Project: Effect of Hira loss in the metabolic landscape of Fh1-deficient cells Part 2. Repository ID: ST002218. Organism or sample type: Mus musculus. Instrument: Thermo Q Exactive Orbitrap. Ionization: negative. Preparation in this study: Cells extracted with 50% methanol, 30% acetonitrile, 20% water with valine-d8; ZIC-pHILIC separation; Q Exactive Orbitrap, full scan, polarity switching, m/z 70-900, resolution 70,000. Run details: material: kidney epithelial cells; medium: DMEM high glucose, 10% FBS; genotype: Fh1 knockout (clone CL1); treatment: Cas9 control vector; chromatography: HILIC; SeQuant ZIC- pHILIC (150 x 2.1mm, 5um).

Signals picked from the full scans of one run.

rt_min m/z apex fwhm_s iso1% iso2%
13.91 111.009 6.0e5 9 - -
13.91 87.009 4.6e5 9 - -
13.91 252.018 4.2e5 13 - -
13.91 139.023 9.6e4 57 - -
13.93 334.880 1.5e5 30 - -
13.93 859.792 1.4e5 20 - -
13.95 223.134 9.1e4 312 - -
14.00 434.865 1.3e5 29 - -
14.00 406.035 9.3e4 111 - -
14.02 370.021 1.9e5 11 - -
14.02 404.055 1.5e5 32 - -
14.06 78.959 5.7e5 18 - -
14.06 251.470 1.3e5 24 - -
14.06 601.938 8.9e4 25 - -
14.08 462.067 9.2e5 9 17 -
14.08 230.530 7.7e5 9 14 -
14.08 560.045 1.7e5 9 - -
14.10 503.946 1.1e5 25 - -
14.12 579.955 1.4e5 25 - -
14.14 117.019 9.2e5 56 - -
14.14 210.540 9.0e5 9 14 -
14.14 84.009 7.2e5 11 - -
14.14 111.009 7.2e5 16 7 -
14.14 101.024 4.2e5 8 - -
14.14 188.545 1.3e5 8 - -
14.14 152.535 9.3e4 9 - -
14.16 98.025 7.8e5 24 - -
14.16 520.066 6.6e5 9 16 -
14.16 444.070 5.4e5 9 15 -
14.16 542.048 4.2e5 10 19 -
14.16 173.009 3.5e5 13 - -
14.16 640.025 1.9e5 10 - -
14.16 618.042 1.3e5 10 - -
14.16 738.001 9.9e4 10 - -
14.16 845.184 8.9e4 6 - -
14.16 564.030 8.5e4 11 - -
14.18 94.981 7.7e5 15 - -
14.20 87.009 5.0e5 20 - -
14.20 153.067 3.9e5 14 - -
14.20 219.103 1.6e5 183 - -
